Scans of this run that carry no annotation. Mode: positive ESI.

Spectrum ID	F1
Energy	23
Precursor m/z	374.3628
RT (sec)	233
m/z|Intensity
374.364|100
359.660|3
211.768|4
191.607|3
176.579|4
138.554|4
99.206|3
95.451|4
88.850|3
72.208|3
71.195|3
67.687|3
66.561|3
64.589|4

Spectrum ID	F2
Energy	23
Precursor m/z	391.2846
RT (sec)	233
m/z|Intensity
281.897|53
224.959|57
213.892|47
202.089|100
132.863|52
107.881|49
107.875|61
88.978|62
75.105|54

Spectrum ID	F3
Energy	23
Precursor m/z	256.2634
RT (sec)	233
m/z|Intensity
256.263|100
202.078|1

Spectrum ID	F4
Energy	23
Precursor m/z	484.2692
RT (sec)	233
m/z|Intensity
484.274|100
399.157|23
349.035|22
305.727|21
228.961|29
202.078|92
189.945|24
179.779|20
121.915|21
82.992|25

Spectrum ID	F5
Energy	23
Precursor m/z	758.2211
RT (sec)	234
m/z|Intensity
521.849|6
503.108|51
429.089|60
415.037|45
403.402|5
359.029|35
355.070|43
350.284|6
341.018|11
299.062|100
295.103|8
288.763|5
281.051|36
239.094|11
228.966|9
225.043|11
221.085|18
202.078|28
167.056|7
149.045|13
88.979|5
80.948|6

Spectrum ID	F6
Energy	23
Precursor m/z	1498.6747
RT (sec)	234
m/z|Intensity
827.559|20
333.838|17
302.911|17
203.083|33
202.078|100

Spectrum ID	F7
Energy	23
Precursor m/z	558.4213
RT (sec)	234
m/z|Intensity
418.746|19
271.980|17
203.082|18
202.078|100

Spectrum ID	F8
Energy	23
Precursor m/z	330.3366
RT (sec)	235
m/z|Intensity
330.337|100
279.272|1
270.194|4
228.960|1
202.078|5
188.115|8
187.111|5
100.886|1
71.880|1

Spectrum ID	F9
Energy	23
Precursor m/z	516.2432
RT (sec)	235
m/z|Intensity
516.243|100
459.475|2
457.233|8
202.078|16
114.121|3
79.101|2

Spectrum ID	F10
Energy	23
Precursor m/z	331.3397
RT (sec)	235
m/z|Intensity
331.340|100
306.277|4
290.910|4
212.051|4
202.078|30
194.886|4
191.112|4
189.858|4
189.119|4
135.109|4
125.098|4
105.900|4

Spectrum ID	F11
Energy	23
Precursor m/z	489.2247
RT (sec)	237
m/z|Intensity
489.225|100
448.052|5
400.984|5
228.965|5
120.126|4

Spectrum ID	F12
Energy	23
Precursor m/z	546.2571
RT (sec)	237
m/z|Intensity
546.256|100
485.205|4
339.288|2
265.155|2
184.073|2
142.984|2
113.870|2
107.944|2

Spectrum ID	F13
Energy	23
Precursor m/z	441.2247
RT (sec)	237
m/z|Intensity
441.224|100
127.002|2
125.983|2

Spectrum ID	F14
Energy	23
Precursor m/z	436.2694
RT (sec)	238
m/z|Intensity
278.191|78
234.091|87
228.962|100
184.137|90
144.153|75
104.900|87

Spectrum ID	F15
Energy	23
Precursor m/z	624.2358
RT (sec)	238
m/z|Intensity
433.372|52
255.904|55
228.972|77
228.960|100
138.008|51
105.124|52

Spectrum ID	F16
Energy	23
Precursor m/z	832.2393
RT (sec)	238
m/z|Intensity
566.137|8
434.490|7
429.089|13
415.035|10
355.096|8
355.070|100
355.012|7
299.062|27
281.051|14
271.176|7
266.015|7
239.096|9
228.965|12
221.084|15
202.089|12
112.115|8

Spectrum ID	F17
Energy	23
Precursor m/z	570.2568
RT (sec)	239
m/z|Intensity
570.256|100
509.202|5
361.997|2
184.073|21
167.980|2
145.928|2
137.100|2

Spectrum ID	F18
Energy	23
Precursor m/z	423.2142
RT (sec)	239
m/z|Intensity
423.214|100
389.143|5
284.088|4
206.115|4
202.089|9
162.190|4
149.936|4
145.829|4
133.059|4
75.975|4
70.027|4

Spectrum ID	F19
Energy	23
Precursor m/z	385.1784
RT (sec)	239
m/z|Intensity
385.178|100
259.867|6
251.838|6
210.946|5
203.794|5
194.161|6
161.132|6
145.101|9
135.081|7
131.085|10
121.101|12
119.085|10
107.086|11
100.087|6
95.085|9
93.070|14
91.909|5
81.070|12
79.054|8
67.054|13
57.034|7

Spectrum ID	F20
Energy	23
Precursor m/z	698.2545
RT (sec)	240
m/z|Intensity
448.711|82
332.088|86
266.231|100
204.022|86
201.884|100
94.869|91
80.948|86

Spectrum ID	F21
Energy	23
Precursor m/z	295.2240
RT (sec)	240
m/z|Intensity
295.224|100
164.574|11
90.442|13
88.978|13
76.343|11
55.213|14
53.298|10
50.197|11

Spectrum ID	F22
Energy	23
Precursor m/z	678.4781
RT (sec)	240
m/z|Intensity
678.476|63
573.841|48
453.151|48
426.495|49
385.182|51
231.229|46
166.798|51
154.174|43
133.086|100
118.072|44
103.926|48
97.058|45

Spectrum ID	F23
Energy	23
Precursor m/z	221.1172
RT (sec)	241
m/z|Intensity
221.117|100
203.180|4
165.055|4
90.977|7
67.982|3
54.046|3

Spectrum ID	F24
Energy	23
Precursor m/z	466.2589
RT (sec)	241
m/z|Intensity
447.016|92
347.888|100
263.826|93

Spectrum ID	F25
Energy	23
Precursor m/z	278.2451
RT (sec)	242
m/z|Intensity
278.245|100
106.884|38
76.062|39
71.105|41

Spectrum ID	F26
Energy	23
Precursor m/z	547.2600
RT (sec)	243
m/z|Intensity
547.260|100
505.234|5
441.808|3
385.417|3
385.284|3
353.077|3
228.971|3
184.073|3
64.919|2
60.920|2

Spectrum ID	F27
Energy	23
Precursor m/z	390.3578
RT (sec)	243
m/z|Intensity
390.357|100
225.984|2
176.085|3
137.885|2
115.853|2
113.868|2
70.877|2
61.078|2
51.010|2

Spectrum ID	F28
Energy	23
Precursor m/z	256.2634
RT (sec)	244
m/z|Intensity
256.263|100

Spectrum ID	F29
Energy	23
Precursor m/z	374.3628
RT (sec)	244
m/z|Intensity
374.364|100
248.993|5
227.972|6
154.102|5
112.150|5
82.950|6
65.094|5

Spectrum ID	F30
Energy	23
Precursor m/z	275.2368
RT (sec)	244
m/z|Intensity
275.237|100
257.227|25
96.126|15

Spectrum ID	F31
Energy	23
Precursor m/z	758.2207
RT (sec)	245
m/z|Intensity
664.457|6
624.331|7
503.107|66
451.210|5
429.089|74
415.037|39
359.028|31
355.071|39
341.019|9
299.808|5
299.082|8
299.062|100
295.104|12
281.052|27
239.096|18
225.043|9
221.085|15
221.025|5
167.056|5
149.045|8
122.937|6
80.948|5

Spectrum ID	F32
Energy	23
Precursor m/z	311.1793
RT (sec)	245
m/z|Intensity
188.085|91
169.848|100
148.991|97
88.978|100

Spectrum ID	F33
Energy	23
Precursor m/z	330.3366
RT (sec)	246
m/z|Intensity
330.337|100
270.193|3
217.044|1
188.115|9
187.111|6
176.024|1
153.158|1
128.975|1
122.075|1
51.029|1

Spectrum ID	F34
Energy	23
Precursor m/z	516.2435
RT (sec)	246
m/z|Intensity
516.243|100
457.233|6
277.133|2
88.995|2
86.969|2
62.900|2
55.001|3

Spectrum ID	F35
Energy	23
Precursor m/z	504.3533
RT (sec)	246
m/z|Intensity
416.037|63
300.064|100
205.897|63
202.089|97
187.076|65
167.056|70
69.060|69

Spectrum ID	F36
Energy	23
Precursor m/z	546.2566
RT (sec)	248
m/z|Intensity
546.256|100
529.373|1
503.216|1
485.205|2
472.207|1
403.234|1
323.708|1
280.262|1
202.090|1
185.990|1
185.232|1
184.074|4
167.980|2
148.915|1
58.035|1

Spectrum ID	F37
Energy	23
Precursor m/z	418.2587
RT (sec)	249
m/z|Intensity
376.668|16
324.995|15
279.331|16
279.147|15
202.078|100
193.983|16
177.143|16
149.855|15
139.122|14
138.984|15
133.941|20

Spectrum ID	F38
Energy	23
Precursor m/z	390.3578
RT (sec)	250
m/z|Intensity
295.843|17
273.258|17
205.768|15
202.078|100
155.169|16
125.964|18
84.014|16

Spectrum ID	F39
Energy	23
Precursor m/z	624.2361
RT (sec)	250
m/z|Intensity
558.892|21
461.354|19
307.879|18
203.082|20
202.078|100
184.073|27
128.850|20
115.969|18
78.100|22

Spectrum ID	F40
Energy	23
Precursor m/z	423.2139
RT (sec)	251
m/z|Intensity
423.214|100
346.399|3
321.755|3
314.043|3
264.047|3
228.970|4
228.958|4
202.088|3
202.078|21
121.986|3
121.065|3
86.899|3
62.091|3

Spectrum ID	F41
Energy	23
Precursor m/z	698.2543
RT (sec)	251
m/z|Intensity
686.403|22
424.078|25
369.125|24
309.911|20
291.337|20
239.096|29
228.964|35
202.078|100
191.204|20
131.090|20

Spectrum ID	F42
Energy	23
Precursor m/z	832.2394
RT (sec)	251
m/z|Intensity
719.863|10
460.386|9
415.040|8
355.071|100
341.409|8
299.062|29
281.051|13
239.095|12
225.045|11
221.085|20
208.012|9
202.078|43
166.799|9

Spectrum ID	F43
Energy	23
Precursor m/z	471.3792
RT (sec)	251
m/z|Intensity
393.880|19
332.015|18
250.150|18
236.208|18
202.078|100
177.143|17
151.160|18
141.159|17
124.068|20

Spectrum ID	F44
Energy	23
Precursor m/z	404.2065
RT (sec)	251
m/z|Intensity
383.994|15
302.127|14
296.771|17
203.083|18
202.078|100
111.006|14
73.078|15

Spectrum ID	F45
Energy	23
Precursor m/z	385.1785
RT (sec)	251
m/z|Intensity
385.178|100
218.930|4
207.146|4
173.132|5
147.117|4
145.101|6
135.080|4
133.102|4
133.065|5
131.085|8
121.101|5
119.086|8
117.070|6
109.101|4
107.086|10
105.070|8
95.086|11
93.070|7
91.054|12
81.070|11
79.054|10
67.054|10

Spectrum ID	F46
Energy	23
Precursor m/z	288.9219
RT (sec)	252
m/z|Intensity
249.831|100
142.185|93
81.066|79
56.033|83

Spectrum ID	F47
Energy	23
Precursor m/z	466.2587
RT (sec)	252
m/z|Intensity
331.275|62
325.274|100
296.032|59
138.892|60
120.981|62
99.972|71

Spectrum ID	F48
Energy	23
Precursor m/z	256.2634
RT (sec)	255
m/z|Intensity
256.263|100

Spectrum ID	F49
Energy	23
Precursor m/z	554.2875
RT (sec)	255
m/z|Intensity
511.234|9
413.269|100
228.968|11
179.957|7
150.183|7
66.045|8

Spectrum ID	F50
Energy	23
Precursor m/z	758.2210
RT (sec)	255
m/z|Intensity
758.222|7
627.436|6
503.108|51
429.088|59
425.420|5
418.261|6
415.037|46
359.028|33
355.070|46
341.018|11
299.062|100
295.103|8
281.050|40
239.096|24
225.043|15
221.085|19
202.089|9
167.056|6
149.045|12

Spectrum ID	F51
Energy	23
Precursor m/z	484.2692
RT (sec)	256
m/z|Intensity
484.275|100
342.121|11
335.527|11
298.949|10
159.265|10
97.505|9
73.665|10
71.657|10
70.847|11
69.320|9
52.784|9

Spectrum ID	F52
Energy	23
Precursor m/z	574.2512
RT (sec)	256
m/z|Intensity
574.250|100
528.246|14
506.264|3
463.221|10
361.671|1
186.077|2
185.077|3
184.073|9
167.979|3
165.132|2
77.925|1

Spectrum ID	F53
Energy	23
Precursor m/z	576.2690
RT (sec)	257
m/z|Intensity
576.267|91
566.372|6
533.227|100
487.223|13
435.250|54
428.032|7
413.269|6
310.116|6
220.113|6
202.089|10
164.008|40
149.872|5
120.966|9
106.053|6
89.895|6

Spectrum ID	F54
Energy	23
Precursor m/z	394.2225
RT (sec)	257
m/z|Intensity
179.079|91
163.892|88
137.666|100
130.791|96
114.843|87
112.253|100
87.826|96
77.628|86
71.373|98
61.329|98
50.595|94

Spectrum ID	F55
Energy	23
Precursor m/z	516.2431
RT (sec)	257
m/z|Intensity
516.243|100
386.179|3
309.920|3
295.327|3
197.839|3
148.143|2
74.898|2
67.882|3

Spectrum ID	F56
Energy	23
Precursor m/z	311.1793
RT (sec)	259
m/z|Intensity
228.969|62
205.008|44
202.089|100
193.066|49
164.193|46
160.862|45
58.930|47

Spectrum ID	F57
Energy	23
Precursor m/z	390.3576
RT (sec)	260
m/z|Intensity
390.358|100
372.325|1
324.104|1
228.971|1
208.037|1
182.220|1
166.034|1
123.089|1
122.081|1
103.039|2

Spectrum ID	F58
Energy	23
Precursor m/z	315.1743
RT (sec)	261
m/z|Intensity
293.109|69
210.920|100
91.063|84
73.889|79

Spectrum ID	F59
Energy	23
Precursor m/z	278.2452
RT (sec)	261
m/z|Intensity
278.246|100
255.936|15
228.966|23
202.090|29
184.224|13
116.987|13
93.017|17
76.917|14
61.965|13

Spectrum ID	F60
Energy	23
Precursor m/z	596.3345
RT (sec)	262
m/z|Intensity
596.335|13
184.073|100
133.085|4

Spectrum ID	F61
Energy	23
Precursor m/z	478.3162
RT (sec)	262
m/z|Intensity
338.706|80
202.089|100
173.072|66
130.916|58
51.953|63

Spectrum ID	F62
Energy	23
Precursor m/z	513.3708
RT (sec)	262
m/z|Intensity
513.372|31
499.045|5
470.236|12
236.244|4
202.090|8
184.073|100
150.836|4
138.022|4
104.107|11
77.900|4
77.109|4

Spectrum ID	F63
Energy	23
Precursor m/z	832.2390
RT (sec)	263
m/z|Intensity
625.734|8
503.105|8
429.089|12
415.038|18
359.031|12
355.070|100
299.062|23
281.051|18
221.084|16
128.069|7
118.142|7

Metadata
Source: Homo sapiens
Acquired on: Thermo Orbitrap Exploris 240
Time: 48 hours post infection
Strain: HFF-hTERT fibroblasts
Treatment: mock infection
Material: cultured fibroblast cells
Sample: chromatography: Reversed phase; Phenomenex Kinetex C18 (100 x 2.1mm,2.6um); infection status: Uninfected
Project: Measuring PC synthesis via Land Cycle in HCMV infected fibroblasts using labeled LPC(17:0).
